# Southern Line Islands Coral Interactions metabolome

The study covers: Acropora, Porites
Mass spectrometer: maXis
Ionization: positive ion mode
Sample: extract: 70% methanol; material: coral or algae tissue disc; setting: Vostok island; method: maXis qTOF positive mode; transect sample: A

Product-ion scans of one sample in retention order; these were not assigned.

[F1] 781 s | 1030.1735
226.952 (10), 306.129 (5), 369.192 (7), 430.920 (6), 498.899 (5), 522.384 (6), 522.543 (5), 522.598 (100), 522.672 (5), 523.602 (48), 524.603 (10), 624.852 (7), 625.107 (6), 1027.757 (6)

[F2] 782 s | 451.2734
90.979 (42), 147.087 (40), 159.968 (43), 188.985 (43), 223.089 (42), 293.169 (45), 335.193 (41), 347.262 (42), 448.289 (48), 448.322 (42), 449.218 (59), 449.231 (55), 449.268 (100), 449.276 (49)

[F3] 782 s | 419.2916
76.043 (66), 171.072 (68), 216.928 (72), 248.167 (58), 251.126 (97), 271.167 (64), 275.134 (64), 291.162 (59), 333.201 (68), 345.169 (62), 349.169 (59), 417.254 (100), 417.291 (93), 417.370 (91)

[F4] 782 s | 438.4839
123.036 (44), 137.072 (47), 153.046 (44), 165.117 (45), 200.205 (44), 218.111 (55), 251.158 (46), 279.144 (45), 316.015 (47), 325.159 (59), 333.946 (52), 371.164 (100), 406.212 (58), 436.237 (52)

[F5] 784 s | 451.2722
123.040 (36), 137.056 (27), 139.854 (25), 178.987 (23), 205.084 (22), 246.079 (21), 263.154 (23), 265.182 (26), 293.172 (31), 361.290 (22), 384.244 (23), 392.256 (23), 448.292 (37), 449.279 (100)

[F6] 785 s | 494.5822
90.971 (14), 158.962 (30), 194.092 (10), 226.254 (17), 226.950 (100), 232.906 (10), 241.038 (9), 254.276 (17), 311.136 (10), 395.169 (9), 453.700 (9), 479.506 (12), 491.303 (14), 492.267 (11)

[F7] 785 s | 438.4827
113.003 (64), 137.135 (57), 158.961 (91), 186.183 (80), 187.185 (57), 197.071 (51), 228.230 (66), 253.137 (49), 323.180 (50), 339.244 (49), 371.157 (100), 372.173 (52), 377.269 (53), 435.254 (80)

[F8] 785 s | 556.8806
216.920 (44), 226.949 (100), 251.128 (22), 284.910 (36), 294.935 (33), 352.898 (31), 354.887 (29), 367.189 (23), 407.259 (28), 454.242 (22), 553.362 (23), 554.368 (62), 554.560 (31), 554.863 (36)

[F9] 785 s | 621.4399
109.100 (28), 114.092 (30), 158.960 (35), 169.083 (29), 177.085 (31), 216.922 (65), 226.950 (100), 233.165 (28), 351.043 (29), 403.204 (31), 508.548 (39), 509.544 (38), 619.386 (36), 619.397 (40)

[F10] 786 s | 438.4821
110.096 (40), 123.126 (40), 186.182 (100), 214.105 (42), 215.224 (42), 227.951 (40), 233.070 (41), 251.122 (41), 256.264 (42), 269.027 (44), 281.212 (41), 299.052 (40), 301.180 (50), 421.454 (45)

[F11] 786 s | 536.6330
226.950 (81), 254.283 (100), 256.264 (100), 282.314 (49), 352.398 (47), 363.787 (44), 363.821 (61), 438.436 (51), 439.199 (44), 451.262 (47), 471.758 (51), 495.274 (60), 504.295 (46), 533.333 (63)

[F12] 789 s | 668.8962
163.123 (19), 226.950 (100), 265.958 (12), 362.926 (45), 430.911 (38), 431.917 (12), 447.318 (12), 484.384 (12), 566.885 (17), 634.861 (19), 634.890 (18), 635.872 (16), 650.861 (13), 660.867 (12)

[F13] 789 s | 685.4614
118.845 (26), 133.078 (25), 158.964 (26), 164.006 (25), 174.187 (24), 226.948 (100), 242.924 (29), 311.141 (27), 355.147 (23), 411.101 (24), 412.858 (24), 540.888 (27), 549.261 (24), 683.544 (32)

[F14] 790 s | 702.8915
158.963 (14), 226.951 (100), 227.957 (3), 294.940 (13), 362.925 (32), 363.932 (3), 430.913 (15), 498.895 (2)

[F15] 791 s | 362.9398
90.978 (43), 140.084 (17), 149.028 (22), 158.962 (100), 186.013 (20), 202.116 (17), 203.060 (23), 208.068 (19), 214.039 (29), 226.144 (27), 226.951 (61), 258.869 (18), 304.100 (23), 361.213 (20)

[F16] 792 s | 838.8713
158.965 (14), 226.951 (65), 242.927 (15), 294.936 (21), 333.224 (18), 362.923 (100), 363.932 (12), 365.107 (12), 365.199 (11), 430.912 (99), 431.914 (22), 446.887 (15), 498.900 (36), 566.886 (29)

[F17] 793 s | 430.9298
90.975 (23), 158.962 (100), 183.006 (14), 191.030 (14), 211.055 (15), 226.949 (35), 253.145 (13), 261.150 (18), 298.918 (14), 310.133 (12), 311.017 (12), 410.180 (12), 429.224 (13), 429.261 (14)

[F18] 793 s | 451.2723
135.115 (66), 139.109 (67), 140.139 (70), 220.844 (83), 243.066 (78), 290.177 (72), 293.169 (69), 308.090 (69), 324.370 (73), 338.878 (84), 395.215 (67), 448.294 (70), 449.273 (100), 449.319 (95)

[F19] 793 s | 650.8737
117.089 (39), 155.094 (48), 221.101 (38), 226.957 (53), 237.133 (43), 242.919 (50), 418.885 (42), 444.857 (43), 446.886 (39), 451.252 (100), 581.203 (40), 607.746 (47), 648.718 (42), 649.191 (45)

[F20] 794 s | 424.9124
90.979 (29), 155.008 (44), 169.091 (32), 174.888 (31), 220.933 (100), 221.931 (29), 222.937 (29), 232.930 (45), 255.090 (32), 288.919 (96), 290.917 (34), 376.810 (28), 400.029 (34), 423.224 (28)

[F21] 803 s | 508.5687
170.009 (66), 250.944 (76), 298.352 (79), 306.002 (72), 322.127 (69), 352.082 (67), 366.173 (79), 372.393 (66), 404.894 (100), 405.163 (76), 438.822 (76), 440.320 (67), 454.232 (79), 459.264 (83)

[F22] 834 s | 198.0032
68.887 (37), 116.969 (22), 120.952 (73), 127.942 (21), 134.986 (21), 135.083 (32), 138.953 (25), 140.962 (46), 156.969 (48), 157.094 (24), 157.964 (21), 158.971 (22), 174.971 (100), 180.891 (22)

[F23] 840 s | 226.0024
100.933 (38), 116.926 (38), 121.955 (44), 125.944 (43), 132.906 (41), 138.964 (100), 139.963 (48), 156.975 (71), 163.950 (42), 166.958 (37), 167.893 (38), 174.981 (36), 179.051 (50), 182.904 (37)
